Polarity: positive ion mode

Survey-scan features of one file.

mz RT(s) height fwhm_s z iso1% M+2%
744.735 1002 1.2e1 6 - - -
533.489 1002 1.1e1 7 - - -
678.679 1003 2.0e1 5 - - -
688.656 1003 1.9e1 6 - - -
561.514 1003 1.5e1 6 - - -
563.523 1003 2.1e1 6 - - -
549.520 1003 1.9e1 5 - - -
575.547 1003 1.5e1 5 - - -
157.083 1003 1.3e1 4 - - -
105.959 1003 1.2e1 6 - - -
555.582 1003 1.1e1 4 - - -
273.171 1004 2.8e1 7 - - -
644.610 1004 2.7e1 3 - - -
647.633 1004 2.6e1 8 - - -
591.569 1004 2.5e1 6 - - -
436.347 1004 2.0e1 5 - - -
553.535 1004 1.8e1 6 - - -
578.574 1004 3.3e1 6 - - -
534.506 1004 2.0e1 3 - - -
217.114 1004 1.9e1 6 - - -
535.514 1004 1.4e1 9 - - -
662.651 1005 3.5e1 5 - - -
615.560 1005 1.9e1 4 - - -
629.583 1005 1.9e1 4 - - -
574.537 1005 1.7e1 7 - - -
173.083 1005 6.1e0 5 - - -
648.634 1005 3.4e1 6 - - -
622.629 1005 3.3e1 5 - - -
519.316 1005 1.1e1 6 - - -
136.025 1005 9.1e0 7 - - -
618.603 1006 3.7e1 4 - - -
630.589 1006 2.9e1 8 - - -
540.548 1006 2.5e1 6 - - -
579.569 1006 2.3e1 5 - - -
601.545 1006 1.7e1 4 - - -
690.680 1006 2.4e1 5 - - -
331.216 1006 1.3e1 6 - - -
604.573 1007 3.5e1 10 - - -
589.530 1007 2.3e1 6 - - -
722.633 1007 7.3e0 6 - - -
537.178 1007 3.2e1 3 - - -
550.537 1007 2.7e1 6 - - -
799.661 1007 7.1e0 3 - - -
685.655 1008 1.2e1 4 - - -
355.283 1008 1.2e1 3 - - -
616.566 1008 2.4e1 3 - - -
663.665 1008 2.2e1 5 - - -
217.106 1008 1.9e1 7 - - -
575.524 1008 1.7e1 3 - - -
745.661 1008 1.3e1 3 - - -
498.501 1008 1.1e1 7 - - -
257.134 1008 9.1e0 4 - - -
111.019 1009 2.8e1 9 - - -
399.312 1009 1.6e1 2 - - -
663.564 1009 1.5e1 4 - - -
586.539 1009 1.2e1 3 - - -
646.631 1009 3.0e1 12 - - -
576.541 1009 2.5e1 4 - - -
392.301 1009 2.2e1 6 - - -
640.584 1009 1.3e1 5 - - -
105.956 1009 1.2e1 4 - - -
102.075 1009 1.1e1 5 - - -
709.588 1009 6.1e0 4 - - -
548.527 1010 3.2e1 4 - - -
482.469 1010 1.3e1 7 - - -
149.935 1010 8.1e0 4 - - -
338.353 1010 3.4e1 5 - - -
182.192 1010 2.5e1 7 - - -
671.633 1010 1.7e1 5 - - -
686.670 1010 1.7e1 4 - - -
392.286 1010 1.5e1 6 - - -
514.521 1010 1.1e1 3 - - -
184.991 1010 1.0e1 6 - - -
684.659 1010 1.0e1 5 - - -
568.583 1011 3.7e1 15 - - -
562.526 1011 2.3e1 4 - - -
647.621 1011 2.1e1 6 - - -
563.536 1011 1.8e1 4 - - -
718.678 1011 1.8e1 3 - - -
524.508 1011 2.6e1 4 1 54 -
644.626 1011 2.1e1 7 - - -
600.538 1011 1.6e1 4 - - -
571.501 1011 1.4e1 4 - - -
543.561 1011 6.1e0 4 - - -
596.622 1012 2.5e1 3 - - -
662.645 1012 2.5e1 8 - - -
226.952 1012 1.2e1 4 - - -
590.571 1012 3.2e1 5 - - -
674.666 1012 2.3e1 10 - - -
523.506 1012 1.6e1 6 - - -
173.079 1012 1.3e1 3 - - -
636.639 1013 3.6e1 6 - - -
576.556 1013 3.5e1 6 - - -
273.169 1013 3.1e1 10 - - -
124.088 1013 1.2e1 8 - - -
583.634 1013 1.0e1 6 - - -
635.632 1013 2.8e1 4 - - -
508.489 1013 1.4e1 3 - - -
527.538 1013 1.2e1 4 - - -
632.611 1014 3.3e1 6 - - -
